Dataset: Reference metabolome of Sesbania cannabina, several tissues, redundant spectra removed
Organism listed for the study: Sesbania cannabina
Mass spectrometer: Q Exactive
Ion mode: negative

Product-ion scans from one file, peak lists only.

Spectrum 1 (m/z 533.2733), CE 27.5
strong (>30%): 59.0126 165.1277 183.1383 249.1107 533.2729
medium (5-30%): 181.1227 223.1309 231.1000 237.1107 249.1471 267.1219 365.2692 489.2834
weak (<5%): 69.9876 111.0803 203.1039 283.1559 490.2877

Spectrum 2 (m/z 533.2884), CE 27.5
strong (>30%): 365.2695
medium (5-30%): 78.9577 110.9841 199.1333 279.1958 347.2587 366.2726 533.2878
weak (<5%): 59.0126 185.0213

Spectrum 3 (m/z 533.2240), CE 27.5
strong (>30%): 59.0126 71.0127
medium (5-30%): 57.0332 73.0282 75.0074 83.0126 85.0284 89.0230 95.0123 99.0075 101.0236 113.0233 149.0599 161.0439 447.2200 473.3143 489.2342
weak (<5%): 61.9870

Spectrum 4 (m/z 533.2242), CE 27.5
strong (>30%): 59.0125
medium (5-30%): 71.0126 73.0280 83.0125 85.0283 87.0076 89.0232 99.0076 101.0234 113.0232 121.0284 134.0598 149.0444 489.2347
weak (<5%): 61.9870 72.9917 161.0441 191.0556

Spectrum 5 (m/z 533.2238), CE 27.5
strong (>30%): 59.0125
medium (5-30%): 71.0126 73.0280 89.0234 99.0076 113.0233 237.1499 254.0576 269.0822
weak (<5%): 85.0284 87.0076 101.0233

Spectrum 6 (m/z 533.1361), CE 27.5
strong (>30%): 71.0126 85.0282 87.0075 129.0186 191.0191
medium (5-30%): 57.0331 59.0126 67.0175 101.0234 102.9200 117.0183 141.9894 147.0286 190.9425 191.0553 232.8038 309.2239 400.8464

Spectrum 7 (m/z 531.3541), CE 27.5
strong (>30%): 59.0125
medium (5-30%): 71.0126
weak (<5%): 85.0283 101.0233 113.0234 161.0446 471.3324 489.3436

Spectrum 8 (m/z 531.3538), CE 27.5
strong (>30%): 59.0125
medium (5-30%): 71.0126 85.0282 89.0232 101.0232 113.0233 119.0339 489.3447
weak (<5%): 73.0282 161.0446

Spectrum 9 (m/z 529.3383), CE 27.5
strong (>30%): 59.0126
medium (5-30%): 71.0126 101.0233 113.0233 161.0447
weak (<5%): 73.0283 85.0283 469.3180 487.3274

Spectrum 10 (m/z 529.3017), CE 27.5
strong (>30%): 253.0928 293.2123
medium (5-30%): 59.0125 71.0126 89.0232 101.0234 121.1014 171.1018 195.1385 275.2015 294.2160
weak (<5%): 113.0236 161.0446 223.1335

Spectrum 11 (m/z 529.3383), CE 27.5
strong (>30%): 59.0125
medium (5-30%): 71.0126 89.0232 101.0233 113.0233
weak (<5%): 85.0282 119.0340 161.0447

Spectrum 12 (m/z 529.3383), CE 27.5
strong (>30%): 59.0125
medium (5-30%): 71.0126
weak (<5%): 85.0283 101.0232

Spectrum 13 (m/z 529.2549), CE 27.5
strong (>30%): 279.2329
medium (5-30%): 78.9578 110.9841 280.2361 447.2512
weak (<5%): 167.0111 185.0214

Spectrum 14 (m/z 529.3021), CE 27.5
strong (>30%): 85.0282 113.0233 279.2330 529.3019
medium (5-30%): 59.0125 71.0125 72.9918 75.0075 87.0076 89.0232 95.0127 99.0076 175.0237 249.0615 267.0722 280.2370
weak (<5%): 103.0027 205.0714

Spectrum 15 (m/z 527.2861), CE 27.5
strong (>30%): 85.0282 113.0234 277.2172 527.2859
medium (5-30%): 59.0125 70.0081 71.0126 72.9919 75.0074 87.0075 89.0231 95.0126 99.0075 175.0238 249.0598 267.0723 278.2208
weak (<5%): 103.0023

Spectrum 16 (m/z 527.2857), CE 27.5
strong (>30%): 113.0233 277.2171 527.2864
medium (5-30%): 59.0125 71.0125 72.9918 75.0074 85.0282 87.0075 95.0126 99.0076 249.0613 278.2200
weak (<5%): 89.0231 175.0238 267.0715 445.2354 509.2777

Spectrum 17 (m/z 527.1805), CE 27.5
strong (>30%): 80.9639 527.1803
medium (5-30%): 71.0125 78.9846 79.9561 94.9797 148.9906 152.9854 164.9856 225.0070
weak (<5%): 85.0283 101.0234 106.9797 122.9746 134.9748 183.1386 206.9965 243.0180

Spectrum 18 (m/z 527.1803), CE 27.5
strong (>30%): 80.9639 527.1802
medium (5-30%): 71.0125 78.9846 79.9560 94.9796 134.9747 148.9904 152.9857 164.9854 183.1383 225.0069
weak (<5%): 85.0281 87.0075 106.9795 122.9747 125.0235 206.9961

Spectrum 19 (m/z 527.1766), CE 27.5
strong (>30%): 59.0125 71.0126 85.0282 101.0596 134.0363 351.1297 527.1756
medium (5-30%): 70.0561 72.9919 75.0076 87.0074 89.0232 99.0076 101.0234 113.0235 160.0155 175.0394 193.0501

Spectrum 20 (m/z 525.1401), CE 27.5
strong (>30%): 59.0125 315.0511
medium (5-30%): 65.0020 71.0126 107.0127 108.0205 125.0235 136.0155 150.0316 151.0027 164.0108 165.0548 196.0005 214.0268 239.0711 256.0376 287.0558 316.0566

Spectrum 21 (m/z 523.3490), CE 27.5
strong (>30%): 523.3489
medium (5-30%): 57.0333 59.0125 71.0126 73.0282 85.0283 89.0232 101.0233 113.0233 361.2961
weak (<5%): 83.0126 83.0490 99.0077 111.0076 199.1696 213.1842 243.1955 362.2990

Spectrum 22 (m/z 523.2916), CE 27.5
strong (>30%): 135.0442 161.0236 431.2440 523.2912
medium (5-30%): 59.0126 133.0286 134.0367 137.0237 179.0341 287.2240 432.2454 449.2548
weak (<5%): 136.0477 139.0392 162.0282 450.2596

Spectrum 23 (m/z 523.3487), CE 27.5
strong (>30%): 59.0125 71.0126 101.0232 523.3488
medium (5-30%): 57.0333 73.0282 83.0126 85.0283 89.0232 95.0126 99.0077 113.0233 119.0341 161.0447 361.2956
weak (<5%): 55.0176 111.0077 159.0290

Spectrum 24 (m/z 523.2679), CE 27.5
strong (>30%): 295.2278 523.2687
medium (5-30%): 59.0125 71.0123 73.0279 78.9578 152.9949 171.1011 195.1385 277.2170 296.2305
weak (<5%): 83.0126 101.0231 171.0055 278.2213

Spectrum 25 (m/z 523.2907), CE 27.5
strong (>30%): 59.0125 71.0126 523.2908
medium (5-30%): 73.0283 83.0126 85.0283 89.0231 101.0232 113.0234 161.0450 239.0344 267.0298 268.0379 481.2809
weak (<5%): 95.0127 99.0076 295.2278 463.2726

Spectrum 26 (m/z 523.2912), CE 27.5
strong (>30%): 135.0442 161.0236 431.2440 523.2914
medium (5-30%): 133.0286 134.0367 137.0235 179.0343 287.2234 432.2474 449.2545
weak (<5%): 59.0126 162.0269

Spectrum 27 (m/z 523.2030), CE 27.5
strong (>30%): 59.0125 143.1069
medium (5-30%): 71.0126 73.0282 85.0283 89.0232 96.9589 99.0076 101.0233 113.0233 145.0283 149.0447 185.1175 227.1282 301.1084 361.2954
weak (<5%): 144.1100 442.1125

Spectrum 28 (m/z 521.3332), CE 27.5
strong (>30%): 59.0125 71.0126 89.0232 101.0233 113.0234 119.0339 521.3333
medium (5-30%): 57.0332 72.9918 73.0282 85.0283 109.0647 127.0754 161.0447 179.0553 185.0964 213.1857 359.2813

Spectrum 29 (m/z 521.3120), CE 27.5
strong (>30%): 133.0285 160.0158 175.0394 429.2644 447.2753 521.3120
medium (5-30%): 105.0334 134.0367 137.0235 161.0236 176.0428 193.0504 271.2282 345.2067 415.2494 430.2671 448.2802
weak (<5%): 132.0205

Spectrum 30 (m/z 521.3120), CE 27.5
strong (>30%): 133.0285 160.0157 175.0392 429.2648 447.2751 521.3119
medium (5-30%): 105.0334 132.0204 134.0368 135.0441 137.0236 161.0235 193.0498 271.2274 345.2061 415.2502 448.2792
weak (<5%): 279.2341
